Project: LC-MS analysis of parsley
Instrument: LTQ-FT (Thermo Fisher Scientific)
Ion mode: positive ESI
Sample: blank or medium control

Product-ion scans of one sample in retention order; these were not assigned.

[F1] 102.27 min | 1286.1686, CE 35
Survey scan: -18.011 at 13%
(957.4583 | 999)
(1251.0414 | 951)
(1176.9431 | 751)
(1005.9596 | 680)
(1243.3762 | 676)
(1209.7683 | 662)
(615.4265 | 650)
(1270.0555 | 568)
(1159.9670 | 509)
(1244.3098 | 444)

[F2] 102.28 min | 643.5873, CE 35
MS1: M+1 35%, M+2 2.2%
(625.5902 | 999)
(624.8849 | 616)
(596.9331 | 204)
(432.6807 | 174)
(389.3828 | 141)
(626.4154 | 139)
(287.1484 | 136)
(433.3044 | 134)
(597.8907 | 120)
(615.6568 | 96)

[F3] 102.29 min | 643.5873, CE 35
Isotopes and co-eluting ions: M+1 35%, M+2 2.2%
(626.6328 | 999)
(625.7305 | 806)
(627.5775 | 406)
(389.3703 | 302)
(327.3213 | 248)
(335.3039 | 199)
(598.4751 | 186)
(607.4493 | 184)
(599.7864 | 168)
(563.2580 | 146)

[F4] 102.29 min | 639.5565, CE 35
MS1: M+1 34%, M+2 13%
(621.5609 | 999)
(389.2522 | 384)
(371.3440 | 284)
(611.5494 | 236)
(593.4935 | 136)
(407.0259 | 129)
(369.3191 | 127)
(620.5191 | 101)
(406.4100 | 90)
(387.1708 | 59)

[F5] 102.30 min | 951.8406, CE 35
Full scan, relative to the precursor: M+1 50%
(936.9964 | 999)
(936.3323 | 214)
(698.7390 | 115)
(938.0208 | 92)
(431.2737 | 62)
(702.5485 | 57)
(432.1848 | 48)
(934.8122 | 47)
(449.2611 | 42)
(697.6785 | 39)

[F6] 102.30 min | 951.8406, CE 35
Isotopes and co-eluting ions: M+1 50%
(935.9241 | 999)
(431.1295 | 136)
(937.1704 | 107)
(697.5366 | 90)
(701.5320 | 67)

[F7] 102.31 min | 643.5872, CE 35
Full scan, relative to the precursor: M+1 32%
(625.5106 | 999)
(624.7607 | 721)
(597.1772 | 397)
(433.1496 | 234)
(286.8168 | 147)
(626.5870 | 147)
(578.9228 | 137)
(611.3808 | 130)
(415.3666 | 129)
(391.3304 | 119)

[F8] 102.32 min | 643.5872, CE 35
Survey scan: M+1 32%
(626.5827 | 999)
(625.8235 | 922)
(599.4642 | 427)
(336.3768 | 357)
(335.3713 | 318)
(627.4866 | 289)
(615.5543 | 195)
(273.2743 | 188)
(512.4610 | 183)
(327.1321 | 171)

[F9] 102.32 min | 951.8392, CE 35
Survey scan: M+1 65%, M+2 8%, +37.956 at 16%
(935.8962 | 999)
(937.0528 | 152)
(701.5873 | 131)
(431.2177 | 110)
(697.7114 | 82)
(432.2843 | 37)
(449.1993 | 34)
(683.3893 | 31)

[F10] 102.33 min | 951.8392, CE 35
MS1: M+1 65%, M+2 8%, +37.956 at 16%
(936.9122 | 999)
(936.1617 | 219)
(937.9437 | 163)
(431.3225 | 118)
(702.5766 | 85)
(432.0743 | 78)
(698.6901 | 56)
(934.8310 | 52)
(697.8632 | 44)
(430.7094 | 40)

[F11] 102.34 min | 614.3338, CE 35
(595.6593 | 999)
(596.5095 | 686)
(568.4306 | 425)
(567.5543 | 399)
(550.3856 | 315)
(583.6608 | 143)
(577.8748 | 124)
(578.6777 | 121)
(463.4103 | 118)
(569.5532 | 114)

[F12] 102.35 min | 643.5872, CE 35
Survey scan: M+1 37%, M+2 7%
(625.3347 | 999)
(312.3403 | 243)
(626.6747 | 121)
(596.7874 | 116)
(624.2786 | 95)
(415.3619 | 91)
(433.0708 | 82)
(579.2968 | 79)
(391.2047 | 75)
(273.2609 | 72)

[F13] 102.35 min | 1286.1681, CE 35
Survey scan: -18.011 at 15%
(1005.9811 | 999)
(1267.0861 | 906)
(929.8015 | 688)
(790.9534 | 652)
(977.8256 | 641)
(1005.1379 | 625)
(1130.0342 | 583)
(1014.0801 | 550)
(1244.2163 | 545)
(1239.8757 | 532)

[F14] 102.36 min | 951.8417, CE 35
(935.8622 | 999)
(936.8295 | 114)
(701.4320 | 102)
(431.0898 | 97)
(697.6108 | 93)
(683.3625 | 53)
(933.8203 | 45)
(447.1919 | 30)

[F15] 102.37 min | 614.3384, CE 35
(595.5604 | 999)
(596.4929 | 753)
(567.5820 | 449)
(568.3748 | 412)
(550.3282 | 279)
(433.9331 | 173)
(582.0947 | 170)
(308.3721 | 123)
(357.2226 | 118)
(553.4857 | 101)

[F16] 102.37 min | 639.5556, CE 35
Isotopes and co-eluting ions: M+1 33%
(621.5843 | 999)
(389.3264 | 681)
(611.5591 | 620)
(622.5423 | 593)
(371.3099 | 410)
(406.9796 | 374)
(282.2431 | 353)
(594.6226 | 319)
(390.2223 | 146)
(612.6290 | 138)

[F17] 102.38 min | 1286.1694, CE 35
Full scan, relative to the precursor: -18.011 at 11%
(512.2365 | 999)
(942.6859 | 966)
(856.1073 | 864)
(939.4601 | 850)
(1197.9703 | 761)
(631.5568 | 756)
(944.8439 | 743)
(1225.5649 | 682)
(1063.5950 | 657)
(961.9922 | 623)

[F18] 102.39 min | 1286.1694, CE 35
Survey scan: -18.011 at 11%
(1006.1476 | 999)
(1227.1970 | 903)
(1021.9019 | 898)
(1268.9529 | 897)
(1243.7703 | 890)
(963.0698 | 888)
(1188.8285 | 879)
(1008.8861 | 664)
(996.0962 | 610)
(1002.9167 | 541)

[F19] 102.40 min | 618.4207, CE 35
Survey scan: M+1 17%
(599.5444 | 999)
(600.5503 | 628)
(301.1769 | 329)
(327.2436 | 318)
(559.4029 | 149)
(581.6844 | 127)
(557.3730 | 99)
(573.4772 | 92)
(527.4980 | 80)
(601.6114 | 69)

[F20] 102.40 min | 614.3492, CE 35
(595.5977 | 999)
(596.6539 | 586)
(307.3726 | 497)
(568.5313 | 274)
(567.5987 | 213)
(509.6677 | 129)
(577.5694 | 115)
(415.3067 | 112)
(553.6089 | 91)
(510.6937 | 89)

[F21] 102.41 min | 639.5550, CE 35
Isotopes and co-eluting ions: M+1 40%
(621.5818 | 999)
(622.5909 | 728)
(389.3320 | 721)
(611.6395 | 542)
(594.7083 | 477)
(406.9733 | 436)
(371.4260 | 388)
(612.6958 | 288)
(369.3225 | 237)
(623.4349 | 178)

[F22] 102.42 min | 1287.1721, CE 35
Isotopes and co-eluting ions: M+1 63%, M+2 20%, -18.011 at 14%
(1005.4352 | 999)
(1270.1810 | 918)
(1268.2170 | 597)
(1184.7404 | 559)
(1269.3933 | 535)
(898.6720 | 515)
(1006.0977 | 453)
(1242.1935 | 423)
(1176.9609 | 385)
(939.3326 | 325)

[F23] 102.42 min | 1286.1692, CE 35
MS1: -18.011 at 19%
(1267.5085 | 999)
(1268.3574 | 559)
(1241.0724 | 383)
(972.3024 | 350)
(1093.6473 | 290)
(1242.8241 | 268)
(1004.8655 | 251)
(1265.3303 | 219)
(573.4360 | 218)
(857.9509 | 206)

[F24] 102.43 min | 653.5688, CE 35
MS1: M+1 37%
(634.7322 | 999)
(635.6204 | 773)
(383.3558 | 479)
(607.3892 | 345)
(401.4071 | 220)
(599.5364 | 207)
(201.0397 | 201)
(589.5242 | 191)
(621.3173 | 167)
(313.0558 | 155)

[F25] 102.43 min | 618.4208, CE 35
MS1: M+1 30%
(599.6295 | 999)
(600.5639 | 912)
(301.1359 | 529)
(327.2748 | 523)
(571.7899 | 186)
(573.5243 | 184)
(572.5800 | 134)
(582.5699 | 125)
(527.4228 | 115)
(557.6957 | 108)

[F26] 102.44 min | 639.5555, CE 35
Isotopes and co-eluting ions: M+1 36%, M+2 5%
(621.5609 | 999)
(389.2293 | 841)
(611.6044 | 495)
(622.5679 | 458)
(406.7687 | 445)
(594.7665 | 415)
(371.3180 | 370)
(369.3411 | 219)
(282.3429 | 189)
(390.3235 | 172)

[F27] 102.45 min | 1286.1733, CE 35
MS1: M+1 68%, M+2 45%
(1269.1958 | 999)
(1005.6300 | 752)
(935.8357 | 381)
(1268.1433 | 365)
(1131.0229 | 214)
(1003.8795 | 212)
(917.7557 | 212)
(1236.2688 | 193)
(541.6528 | 185)
(1006.4435 | 128)

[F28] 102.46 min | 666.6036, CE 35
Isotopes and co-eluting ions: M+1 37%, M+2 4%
(649.6728 | 999)
(650.5560 | 677)
(623.6495 | 532)
(625.4794 | 460)
(626.8052 | 366)
(312.3553 | 344)
(569.2717 | 305)
(622.7062 | 301)
(633.5621 | 235)
(389.3749 | 203)

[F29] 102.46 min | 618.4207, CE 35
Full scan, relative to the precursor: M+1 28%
(600.6149 | 999)
(599.6396 | 961)
(327.3918 | 277)
(301.2396 | 197)
(581.4736 | 152)
(559.5240 | 123)
(572.7604 | 117)
(437.2792 | 116)
(574.5151 | 92)
(571.8572 | 92)

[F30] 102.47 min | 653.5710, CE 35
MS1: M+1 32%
(634.7528 | 999)
(635.6116 | 762)
(383.3209 | 452)
(401.2761 | 338)
(607.4034 | 237)
(313.2680 | 147)
(371.1305 | 118)
(443.4012 | 118)
(599.5357 | 110)
(406.9836 | 110)

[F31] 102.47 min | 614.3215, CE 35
(596.5578 | 999)
(595.5593 | 770)
(567.5829 | 589)
(568.5862 | 480)
(307.3256 | 453)
(550.4241 | 303)
(509.6909 | 215)
(586.2863 | 173)
(577.6252 | 148)
(331.3292 | 118)

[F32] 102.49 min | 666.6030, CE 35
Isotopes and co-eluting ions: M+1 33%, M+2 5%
(649.9232 | 999)
(650.7314 | 978)
(623.8495 | 910)
(626.5405 | 454)
(625.7252 | 419)
(644.9720 | 340)
(399.4759 | 295)
(406.9490 | 291)
(621.2998 | 269)
(420.3320 | 268)

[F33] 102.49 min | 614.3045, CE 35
(595.5447 | 999)
(596.4713 | 709)
(307.3779 | 430)
(567.6024 | 423)
(550.2332 | 277)
(568.3311 | 163)
(577.4006 | 126)
(597.5213 | 121)
(525.5296 | 116)
(463.1099 | 96)

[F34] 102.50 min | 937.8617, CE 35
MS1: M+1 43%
(417.2876 | 999)
(918.8866 | 358)
(431.0593 | 344)
(919.7769 | 318)
(435.2510 | 239)
(723.3841 | 200)
(627.0518 | 195)
(433.3212 | 174)
(791.8779 | 140)
(931.5178 | 136)

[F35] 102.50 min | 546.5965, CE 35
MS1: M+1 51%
(297.3416 | 999)
(528.5561 | 768)
(529.4891 | 391)
(294.3428 | 304)
(483.1579 | 264)
(389.1476 | 209)
(501.5026 | 127)
(481.4703 | 114)
(295.3615 | 108)
(500.1838 | 108)

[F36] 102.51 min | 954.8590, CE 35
(937.9304 | 999)
(939.0130 | 124)
(703.6586 | 77)
(699.7423 | 61)
(433.2051 | 57)
(698.6683 | 55)
(432.1226 | 54)
(671.5861 | 51)
(936.1418 | 50)
(908.9148 | 44)

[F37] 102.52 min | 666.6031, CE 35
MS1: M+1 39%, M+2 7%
(648.8384 | 999)
(643.0362 | 589)
(625.7770 | 440)
(649.7297 | 295)
(639.4656 | 157)
(511.4620 | 154)
(313.0063 | 114)
(621.5758 | 95)
(279.1812 | 83)
(650.5947 | 82)

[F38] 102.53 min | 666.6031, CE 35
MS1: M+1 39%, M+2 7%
(649.8659 | 999)
(623.8992 | 290)
(625.4740 | 265)
(626.6199 | 248)
(621.5737 | 210)
(632.8256 | 141)
(650.7307 | 137)
(407.1506 | 134)
(640.6359 | 133)
(643.5795 | 124)

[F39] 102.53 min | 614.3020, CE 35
(596.4313 | 999)
(595.5394 | 920)
(567.5739 | 671)
(568.4070 | 479)
(307.3578 | 401)
(550.3283 | 286)
(509.6733 | 178)
(577.5646 | 161)
(464.4480 | 145)
(582.4614 | 129)

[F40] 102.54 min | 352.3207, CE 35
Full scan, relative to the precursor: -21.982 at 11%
(335.3049 | 999)
(317.3376 | 76)

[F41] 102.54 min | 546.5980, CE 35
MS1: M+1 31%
(297.3419 | 999)
(528.5896 | 540)
(529.5057 | 447)
(465.4268 | 180)
(483.5313 | 145)
(298.2955 | 112)
(510.3370 | 86)
(279.1727 | 82)
(474.5588 | 78)
(527.8116 | 74)

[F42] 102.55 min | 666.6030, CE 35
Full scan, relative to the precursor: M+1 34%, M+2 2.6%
(648.7804 | 999)
(649.8465 | 357)
(625.5712 | 215)
(469.5652 | 120)
(650.7149 | 115)
(631.8218 | 115)
(643.2231 | 91)
(497.6935 | 77)
(311.3468 | 74)
(395.1038 | 70)

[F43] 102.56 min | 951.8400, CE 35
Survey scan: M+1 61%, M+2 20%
(935.8477 | 999)
(431.2772 | 277)
(933.8680 | 230)
(932.7823 | 137)
(503.2396 | 114)
(701.7289 | 107)
(697.6118 | 106)
(669.8189 | 83)
(449.0784 | 69)
(671.7709 | 67)

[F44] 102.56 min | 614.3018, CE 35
(595.5797 | 999)
(596.4468 | 894)
(568.3846 | 632)
(567.5812 | 571)
(570.4981 | 182)
(283.3477 | 180)
(553.7156 | 177)
(578.7991 | 155)
(464.4536 | 120)
(509.6953 | 115)

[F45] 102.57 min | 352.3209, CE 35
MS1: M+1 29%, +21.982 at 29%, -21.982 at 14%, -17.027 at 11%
(335.3789 | 999)
(317.3598 | 67)

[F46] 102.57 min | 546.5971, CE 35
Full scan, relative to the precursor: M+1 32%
(296.3681 | 999)
(528.4272 | 36)

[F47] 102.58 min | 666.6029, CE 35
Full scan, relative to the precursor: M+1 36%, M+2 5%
(647.8112 | 999)
(648.6675 | 216)
(335.3594 | 74)
(554.7216 | 44)
(649.5460 | 43)
(624.6232 | 34)
(324.4044 | 31)

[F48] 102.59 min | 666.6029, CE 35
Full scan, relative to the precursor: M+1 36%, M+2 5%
(648.7571 | 999)
(625.3150 | 313)
(649.6643 | 278)
(642.9160 | 254)
(650.7714 | 236)
(626.1135 | 77)
(621.4047 | 76)
(415.1711 | 64)
(639.5340 | 55)
(648.1020 | 55)

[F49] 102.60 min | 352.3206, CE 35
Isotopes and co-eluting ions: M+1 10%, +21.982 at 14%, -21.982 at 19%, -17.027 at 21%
(335.2338 | 999)
(317.3823 | 76)

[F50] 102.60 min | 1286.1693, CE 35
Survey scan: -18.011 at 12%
(962.0345 | 999)
(1252.0613 | 988)
(1271.4895 | 892)
(1005.7902 | 819)
(1270.4829 | 788)
(1242.4280 | 708)
(887.1656 | 677)
(1194.2511 | 662)
(1135.0905 | 641)
(980.6599 | 581)

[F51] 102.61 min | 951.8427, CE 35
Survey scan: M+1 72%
(936.0073 | 999)
(431.2109 | 222)
(935.3486 | 200)
(932.9730 | 161)
(933.8892 | 137)
(697.7504 | 104)
(523.3228 | 95)
(891.8216 | 95)
(449.3805 | 92)
(701.4162 | 89)

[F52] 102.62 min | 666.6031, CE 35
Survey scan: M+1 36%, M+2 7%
(647.7787 | 999)
(648.7631 | 135)
(649.7198 | 47)
(608.7375 | 43)

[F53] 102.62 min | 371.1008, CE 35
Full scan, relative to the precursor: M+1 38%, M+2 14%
(355.1024 | 999)

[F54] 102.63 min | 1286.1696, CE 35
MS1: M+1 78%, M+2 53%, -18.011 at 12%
(1269.5914 | 999)
(1243.0669 | 822)
(1225.6094 | 786)
(1241.1987 | 604)
(1229.4348 | 586)
(759.1027 | 585)
(1213.7627 | 470)
(943.0991 | 468)
(991.8348 | 420)
(949.9161 | 389)

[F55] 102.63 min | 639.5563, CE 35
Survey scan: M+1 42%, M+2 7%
(621.4927 | 999)
(389.2551 | 417)
(611.7144 | 396)
(371.2177 | 311)
(620.6584 | 276)
(593.3160 | 218)
(575.3679 | 133)
(313.2563 | 132)
(406.9984 | 129)
(622.5484 | 84)

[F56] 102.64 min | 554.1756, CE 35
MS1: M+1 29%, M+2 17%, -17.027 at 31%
(535.4418 | 999)
(536.4572 | 627)
(508.2790 | 291)
(525.6444 | 252)
(507.5931 | 250)
(326.9301 | 178)
(497.4120 | 148)
(493.0615 | 117)
(537.5688 | 101)
(479.5134 | 101)

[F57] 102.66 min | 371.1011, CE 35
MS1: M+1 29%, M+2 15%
(355.1283 | 999)

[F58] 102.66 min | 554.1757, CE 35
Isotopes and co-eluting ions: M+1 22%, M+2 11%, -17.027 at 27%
(535.4941 | 999)
(536.5540 | 438)
(508.5131 | 424)
(495.7100 | 146)
(492.4882 | 142)
(493.2271 | 125)
(181.1113 | 124)
(279.1031 | 121)
(327.1011 | 112)
(525.6539 | 101)

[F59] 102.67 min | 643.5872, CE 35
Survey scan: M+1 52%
(626.6526 | 999)
(625.8765 | 899)
(327.3348 | 608)
(598.4252 | 326)
(585.5735 | 289)
(597.3100 | 258)
(389.4046 | 250)
(377.4400 | 233)
(313.1829 | 225)
(627.5757 | 154)

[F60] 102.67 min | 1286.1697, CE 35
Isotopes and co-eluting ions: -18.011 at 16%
(1156.2104 | 999)
(1269.5428 | 991)
(1151.4154 | 938)
(528.5312 | 840)
(1006.8409 | 749)
(1004.9731 | 741)
(917.6172 | 727)
(864.6454 | 725)
(1008.1144 | 632)
(1229.2688 | 619)

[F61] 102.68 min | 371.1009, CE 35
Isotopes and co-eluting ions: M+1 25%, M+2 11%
(355.1143 | 999)

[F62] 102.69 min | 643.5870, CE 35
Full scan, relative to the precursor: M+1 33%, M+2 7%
(626.5228 | 999)
(625.7651 | 833)
(627.3481 | 625)
(598.4466 | 326)
(335.3142 | 320)
(327.2933 | 299)
(585.7551 | 296)
(389.3823 | 260)
(562.5545 | 217)
(586.8541 | 198)

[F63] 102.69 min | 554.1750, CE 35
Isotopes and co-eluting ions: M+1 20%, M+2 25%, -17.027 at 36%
(535.5435 | 999)
(536.5264 | 596)
(508.2852 | 290)
(507.4550 | 286)
(509.7804 | 136)
(479.4437 | 123)
(412.9719 | 99)
(271.3052 | 84)
(517.3687 | 77)
(509.0831 | 69)

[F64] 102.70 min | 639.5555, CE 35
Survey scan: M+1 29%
(621.4971 | 999)
(620.7946 | 385)
(611.7230 | 281)
(593.2430 | 274)
(406.8286 | 253)
(371.2325 | 239)
(388.9158 | 219)
(313.1160 | 187)
(369.4249 | 146)
(553.4130 | 107)

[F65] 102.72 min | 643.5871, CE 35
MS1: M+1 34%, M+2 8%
(625.4022 | 999)
(335.4142 | 701)
(624.6595 | 327)
(596.9873 | 311)
(312.2939 | 301)
(313.3565 | 164)
(611.2435 | 150)
(265.0677 | 127)
(287.0379 | 127)
(389.4279 | 126)

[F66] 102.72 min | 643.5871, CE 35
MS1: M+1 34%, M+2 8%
(626.5355 | 999)
(625.6827 | 744)
(627.3263 | 257)
(336.4144 | 250)
(327.3690 | 246)
(469.4225 | 231)
(447.5325 | 189)
(598.5829 | 177)
(583.6676 | 177)
(415.9033 | 176)

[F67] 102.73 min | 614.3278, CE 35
(596.4458 | 999)
(595.6049 | 849)
(567.5808 | 736)
(568.6166 | 518)
(550.3318 | 295)
(464.3608 | 230)
(577.6954 | 187)
(578.5227 | 148)
(532.3278 | 141)
(564.5494 | 126)

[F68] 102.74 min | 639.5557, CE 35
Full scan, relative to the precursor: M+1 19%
(621.4523 | 999)
(620.7099 | 446)
(371.2637 | 273)
(389.4670 | 273)
(611.5903 | 238)
(406.9590 | 237)
(313.1260 | 172)
(575.5921 | 134)
(388.8543 | 132)
(369.2543 | 120)

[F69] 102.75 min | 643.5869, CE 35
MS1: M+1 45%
(625.4554 | 999)
(335.3427 | 626)
(624.7350 | 537)
(597.2070 | 316)
(415.2139 | 276)
(433.1351 | 177)
(389.2960 | 174)
(585.1212 | 168)
(287.1917 | 164)
(579.4961 | 138)

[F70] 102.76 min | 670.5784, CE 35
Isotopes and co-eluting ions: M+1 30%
(652.7261 | 999)
(625.6948 | 752)
(662.0465 | 713)
(653.8441 | 458)
(549.8962 | 369)
(652.1095 | 313)
(623.6745 | 290)
(312.2399 | 264)
(634.6588 | 236)
(313.1445 | 235)

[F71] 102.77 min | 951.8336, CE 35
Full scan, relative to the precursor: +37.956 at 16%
(936.9874 | 999)
(936.2296 | 276)
(938.0656 | 113)
(935.1666 | 86)
(431.1706 | 65)
(702.5229 | 58)
(671.7112 | 51)
(432.2251 | 49)
(698.6766 | 49)
(699.6260 | 45)

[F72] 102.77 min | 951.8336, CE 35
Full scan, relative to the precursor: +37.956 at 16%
(935.8792 | 999)
(933.8851 | 196)
(430.9907 | 187)
(934.8572 | 125)
(932.9184 | 122)
(701.6492 | 87)
(697.2510 | 76)
(942.1458 | 73)
(697.8857 | 68)
(433.2305 | 67)

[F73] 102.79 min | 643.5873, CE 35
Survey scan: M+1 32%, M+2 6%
(625.4161 | 999)
(312.3412 | 627)
(389.3654 | 423)
(597.6871 | 381)
(624.6360 | 366)
(596.8409 | 366)
(415.2422 | 257)
(331.3547 | 224)
(611.1693 | 201)
(432.5092 | 170)

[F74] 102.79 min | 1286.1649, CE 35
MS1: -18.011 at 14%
(1286.1694 | 999)
(846.7883 | 354)
(1227.0177 | 279)
(1003.9867 | 231)
(431.7720 | 218)
(1228.2361 | 209)
(1179.7085 | 203)
(1107.7073 | 198)
(1023.1052 | 163)
(1224.8231 | 147)

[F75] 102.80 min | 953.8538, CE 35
(937.0023 | 999)
(936.2630 | 223)
(953.8652 | 198)
(937.9312 | 134)
(701.6287 | 76)
(702.5692 | 73)
(671.7565 | 53)
(698.7368 | 48)
(432.3811 | 46)
(935.1616 | 43)

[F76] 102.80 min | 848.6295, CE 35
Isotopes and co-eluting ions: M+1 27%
(635.4232 | 999)
(567.6071 | 662)
(802.6355 | 595)
(831.0107 | 521)
(503.2764 | 405)
(830.1241 | 397)
(803.8348 | 275)
(699.3794 | 252)
(776.5525 | 252)
(812.9012 | 230)

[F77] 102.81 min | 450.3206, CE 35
(405.0631 | 999)
(149.0419 | 733)
(431.3191 | 680)
(432.3567 | 493)
(433.3182 | 166)
(386.9388 | 161)
(404.2928 | 140)
(419.1170 | 130)
(415.3192 | 126)
(278.9120 | 118)

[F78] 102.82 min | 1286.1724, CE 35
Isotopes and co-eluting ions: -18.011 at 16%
(1005.4796 | 999)
(1269.1121 | 421)
(975.9780 | 323)
(1065.9421 | 303)
(902.0765 | 301)
(916.7825 | 272)
(1271.2831 | 225)
(1013.1721 | 206)
(1242.7247 | 200)
(1151.8401 | 200)

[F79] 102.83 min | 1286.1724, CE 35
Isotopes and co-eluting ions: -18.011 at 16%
(1271.0359 | 999)
(1140.3287 | 755)
(1000.0675 | 666)
(1090.0176 | 633)
(962.7646 | 535)
(1120.3340 | 525)
(1241.2705 | 504)
(1118.7849 | 420)
(1227.8142 | 410)
(571.4646 | 367)

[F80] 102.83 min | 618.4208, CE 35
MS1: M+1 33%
(599.6121 | 999)
(600.7305 | 835)
(301.3178 | 337)
(327.2024 | 285)
(559.5574 | 197)
(527.3554 | 167)
(557.5846 | 148)
(571.5073 | 133)
(517.7819 | 112)
(572.4621 | 108)

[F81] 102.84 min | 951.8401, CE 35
(936.9816 | 999)
(937.9571 | 185)
(936.2720 | 142)
(698.7150 | 76)
(702.5529 | 71)
(671.6034 | 57)
(697.6702 | 44)
(430.9684 | 41)
(893.9235 | 37)
(683.9909 | 36)

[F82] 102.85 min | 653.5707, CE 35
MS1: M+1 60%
(634.7077 | 999)
(383.3300 | 839)
(635.5717 | 777)
(401.2339 | 476)
(607.0882 | 323)
(371.2527 | 273)
(313.0797 | 267)
(621.3719 | 230)
(333.4025 | 216)
(589.3406 | 212)

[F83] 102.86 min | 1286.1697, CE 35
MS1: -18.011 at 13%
(1268.9626 | 999)
(1007.7736 | 677)
(1270.6793 | 597)
(1020.2034 | 442)
(907.6276 | 430)
(1030.7294 | 422)
(1227.4658 | 412)
(1170.7139 | 388)
(1005.9318 | 381)
(1070.1787 | 380)

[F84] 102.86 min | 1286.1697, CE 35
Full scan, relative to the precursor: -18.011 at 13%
(1286.1829 | 999)
(1268.3977 | 174)
(1198.8711 | 140)
(1242.3044 | 136)
(937.5292 | 95)
(1177.3567 | 92)
(1110.1615 | 89)
(955.8156 | 87)
(841.7299 | 83)
(1239.9662 | 81)

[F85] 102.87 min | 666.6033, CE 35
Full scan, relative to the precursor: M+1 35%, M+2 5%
(649.5942 | 999)
(650.6660 | 914)
(623.6393 | 352)
(625.5221 | 292)
(643.0775 | 247)
(626.4205 | 215)
(624.4967 | 204)
(473.6756 | 138)
(640.8052 | 128)
(439.6690 | 125)

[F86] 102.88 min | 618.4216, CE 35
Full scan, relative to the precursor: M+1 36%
(599.6360 | 999)
(600.6091 | 765)
(559.6622 | 222)
(573.4987 | 149)
(301.1592 | 133)
(571.7049 | 132)
(327.2024 | 128)
(572.6788 | 88)
(581.4962 | 83)
(590.1319 | 79)

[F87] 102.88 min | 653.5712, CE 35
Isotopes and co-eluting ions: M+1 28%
(383.3266 | 999)
(634.7131 | 975)
(635.7071 | 932)
(607.3726 | 457)
(401.2616 | 434)
(620.9064 | 350)
(589.4017 | 325)
(313.1129 | 295)
(200.9701 | 244)
(599.7392 | 238)

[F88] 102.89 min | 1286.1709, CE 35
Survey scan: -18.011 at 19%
(1114.4988 | 999)
(1005.8474 | 771)
(1240.7556 | 605)
(1182.2715 | 511)
(1224.5198 | 460)
(1108.8611 | 452)
(1198.9235 | 390)
(1078.4039 | 337)
(1008.1549 | 302)
(1227.6592 | 278)

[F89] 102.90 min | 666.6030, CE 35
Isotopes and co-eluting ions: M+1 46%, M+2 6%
(649.7094 | 999)
(650.5915 | 979)
(623.4930 | 844)
(651.6082 | 451)
(626.8914 | 420)
(643.6070 | 390)
(625.7103 | 380)
(559.3510 | 306)
(642.7437 | 231)
(621.4977 | 196)

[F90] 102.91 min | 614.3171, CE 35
(595.5403 | 999)
(567.4733 | 640)
(596.5168 | 449)
(568.4711 | 439)
(582.1706 | 227)
(553.6138 | 198)
(371.1906 | 153)
(550.3790 | 141)
(361.3410 | 133)
(597.4277 | 131)

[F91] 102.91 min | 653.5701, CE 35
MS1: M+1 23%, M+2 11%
(635.6060 | 999)
(383.3801 | 854)
(634.7468 | 755)
(621.3481 | 338)
(607.2881 | 308)
(401.4569 | 288)
(313.0297 | 233)
(589.3530 | 225)
(389.3820 | 175)
(406.8119 | 172)

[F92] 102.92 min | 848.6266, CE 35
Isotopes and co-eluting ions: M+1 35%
(635.4507 | 999)
(829.6797 | 440)
(567.6183 | 427)
(831.4849 | 409)
(803.8762 | 247)
(803.0446 | 239)
(830.7751 | 213)
(811.9543 | 202)
(819.8575 | 193)
(749.7433 | 186)

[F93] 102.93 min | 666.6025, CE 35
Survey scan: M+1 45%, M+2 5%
(648.7201 | 999)
(625.6054 | 870)
(649.6656 | 794)
(642.7888 | 511)
(650.5466 | 304)
(451.2379 | 292)
(342.7979 | 253)
(582.7189 | 251)
(599.7418 | 234)
(643.4753 | 206)

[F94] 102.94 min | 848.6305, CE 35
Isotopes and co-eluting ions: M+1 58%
(635.3120 | 999)
(567.4952 | 407)
(830.7814 | 406)
(787.9816 | 275)
(591.3902 | 216)
(789.7428 | 184)
(485.1949 | 151)
(829.7527 | 151)
(605.5775 | 137)
(831.7328 | 125)

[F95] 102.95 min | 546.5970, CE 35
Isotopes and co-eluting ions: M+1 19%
(294.3455 | 999)
(528.8866 | 295)
(528.2394 | 290)
(502.4655 | 103)
(530.7964 | 95)
(487.6729 | 91)
(473.4395 | 90)
(350.4102 | 90)
(510.5338 | 84)
(489.3414 | 84)

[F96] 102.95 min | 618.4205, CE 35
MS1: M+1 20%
(600.6793 | 999)
(599.5472 | 671)
(559.5386 | 180)
(557.5565 | 143)
(543.3867 | 124)
(572.1374 | 118)
(529.2622 | 118)
(301.2827 | 106)
(327.3337 | 98)
(581.8874 | 84)

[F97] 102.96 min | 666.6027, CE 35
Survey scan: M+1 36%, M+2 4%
(648.7430 | 999)
(625.6475 | 885)
(649.7409 | 812)
(621.7174 | 409)
(643.1625 | 407)
(509.5009 | 382)
(650.6415 | 306)
(296.3230 | 216)
(451.6748 | 198)
(593.4194 | 198)

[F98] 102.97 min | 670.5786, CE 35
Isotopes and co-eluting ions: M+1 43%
(625.5973 | 999)
(653.2065 | 737)
(662.6929 | 528)
(654.0905 | 414)
(655.0846 | 340)
(626.7731 | 255)
(583.6160 | 204)
(505.5284 | 168)
(637.7778 | 151)
(567.2548 | 150)

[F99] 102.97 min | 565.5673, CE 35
(253.1369 | 999)
(281.3531 | 755)
(547.3837 | 694)
(327.3634 | 344)
(282.3120 | 291)
(548.5433 | 255)
(254.2318 | 130)
(312.3659 | 83)
(519.4930 | 58)
(295.3583 | 56)

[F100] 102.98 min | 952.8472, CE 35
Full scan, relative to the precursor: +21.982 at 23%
(935.9719 | 999)
(935.3538 | 233)
(936.9497 | 219)
(701.4557 | 117)
(431.1586 | 95)
(697.4946 | 74)
(669.7443 | 49)
(893.6998 | 44)
(933.7947 | 43)
(449.1725 | 37)

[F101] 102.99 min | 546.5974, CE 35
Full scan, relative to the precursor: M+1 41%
(529.4554 | 999)
(528.5475 | 765)
(483.1001 | 578)
(440.9923 | 192)
(497.3170 | 177)
(511.4478 | 163)
(505.3422 | 159)
(350.3969 | 147)
(500.7148 | 131)
(301.2962 | 127)

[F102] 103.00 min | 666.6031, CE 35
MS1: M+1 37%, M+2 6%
(647.6786 | 999)
(648.7252 | 604)
(371.2775 | 151)
(592.3916 | 105)
(611.7038 | 99)
(556.4761 | 86)
(608.7042 | 81)
(623.9529 | 64)
(509.6576 | 54)
(630.7540 | 52)

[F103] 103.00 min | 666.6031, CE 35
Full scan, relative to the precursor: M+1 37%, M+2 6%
(649.8273 | 999)
(649.0317 | 998)
(625.3115 | 696)
(451.1786 | 470)
(642.7059 | 450)
(255.2245 | 352)
(296.1247 | 324)
(631.5315 | 260)
(650.9300 | 257)
(496.4214 | 230)

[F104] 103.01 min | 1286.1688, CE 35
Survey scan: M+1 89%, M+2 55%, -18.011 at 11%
(1005.8901 | 999)
(1251.5210 | 690)
(1038.9709 | 628)
(1270.5857 | 610)
(969.3500 | 582)
(1215.6394 | 521)
(1184.1874 | 488)
(1129.6809 | 453)
(1009.0524 | 404)
(954.0477 | 383)

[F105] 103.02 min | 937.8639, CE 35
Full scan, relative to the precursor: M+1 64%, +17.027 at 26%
(417.0742 | 999)
(431.1582 | 651)
(919.8126 | 618)
(918.8641 | 503)
(920.6722 | 495)
(891.8758 | 487)
(656.0911 | 417)
(435.0489 | 383)
(723.6768 | 356)
(891.1556 | 330)

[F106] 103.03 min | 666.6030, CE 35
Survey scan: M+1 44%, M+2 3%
(647.7393 | 999)
(648.6524 | 718)
(610.6608 | 237)
(649.6414 | 210)
(634.4621 | 155)
(620.8165 | 134)
(482.5816 | 128)
(621.7458 | 125)
(560.6205 | 122)
(606.6267 | 114)

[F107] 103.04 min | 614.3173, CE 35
(567.4843 | 999)
(596.4771 | 983)
(371.3846 | 881)
(595.5604 | 857)
(568.3701 | 686)
(372.2766 | 467)
(553.4697 | 466)
(509.6184 | 297)
(550.5322 | 211)
(578.4980 | 196)

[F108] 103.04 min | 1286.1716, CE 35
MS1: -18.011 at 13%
(1270.0656 | 999)
(1241.9955 | 742)
(1199.1498 | 519)
(1007.0850 | 503)
(1005.9651 | 486)
(1229.0642 | 396)
(1207.5361 | 294)
(955.2134 | 289)
(1228.1191 | 286)
(1246.7021 | 286)

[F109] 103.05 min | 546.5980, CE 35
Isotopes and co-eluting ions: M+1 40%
(296.3456 | 999)
(528.5156 | 65)

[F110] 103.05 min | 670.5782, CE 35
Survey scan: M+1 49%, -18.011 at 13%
(625.5875 | 999)
(653.5903 | 846)
(652.8508 | 548)
(662.3144 | 334)
(567.6179 | 288)
(626.5679 | 262)
(654.3727 | 182)
(322.9362 | 160)
(339.1198 | 126)
(483.1164 | 121)

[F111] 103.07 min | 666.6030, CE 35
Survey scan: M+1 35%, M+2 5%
(647.8122 | 999)
(648.7259 | 761)
(324.2890 | 167)
(610.4925 | 149)
(622.7994 | 122)
(620.7790 | 110)
(535.7833 | 93)
(296.1772 | 91)
(607.6276 | 90)
(385.0671 | 87)

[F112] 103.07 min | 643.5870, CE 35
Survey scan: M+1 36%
(626.5922 | 999)
(625.7556 | 621)
(327.3454 | 442)
(313.3664 | 313)
(627.5518 | 308)
(336.3669 | 254)
(389.3901 | 205)
(416.3757 | 187)
(583.6447 | 187)
(331.3817 | 170)

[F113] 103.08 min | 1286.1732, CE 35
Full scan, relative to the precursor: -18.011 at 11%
(1221.6553 | 999)
(1242.1080 | 880)
(1114.2113 | 644)
(761.7044 | 637)
(889.4458 | 613)
(976.0647 | 602)
(1005.0417 | 558)
(930.0760 | 555)
(1269.4829 | 551)
(874.5684 | 543)

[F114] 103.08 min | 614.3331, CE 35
(595.6413 | 999)
(596.4147 | 695)
(567.5671 | 576)
(307.3798 | 523)
(372.2963 | 486)
(568.4318 | 445)
(371.3886 | 426)
(550.4186 | 367)
(509.6082 | 218)
(308.7715 | 165)

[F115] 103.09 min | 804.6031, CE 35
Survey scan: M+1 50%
(591.4821 | 999)
(551.4317 | 515)
(786.8631 | 449)
(759.7477 | 372)
(746.0771 | 360)
(731.9996 | 263)
(491.4843 | 259)
(397.0648 | 251)
(786.0073 | 228)
(787.7684 | 221)

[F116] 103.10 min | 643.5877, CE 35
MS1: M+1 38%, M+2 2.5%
(626.6483 | 999)
(625.6557 | 711)
(327.3629 | 500)
(335.3810 | 308)
(312.3839 | 245)
(627.5815 | 233)
(585.5919 | 215)
(562.9142 | 180)
(331.3571 | 148)
(613.4595 | 144)

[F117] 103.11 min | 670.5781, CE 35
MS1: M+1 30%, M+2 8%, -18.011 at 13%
(340.4021 | 999)
(624.7088 | 285)
(625.7476 | 280)
(652.8104 | 236)
(623.5989 | 214)
(651.5624 | 175)
(662.0960 | 160)
(660.9695 | 84)
(371.3416 | 80)
(653.8531 | 71)

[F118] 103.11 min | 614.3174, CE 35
(595.6943 | 999)
(596.5927 | 536)
(567.5476 | 481)
(371.2576 | 351)
(568.2341 | 334)
(372.3737 | 297)
(509.6179 | 280)
(597.3582 | 185)
(550.2599 | 184)
(532.5140 | 176)
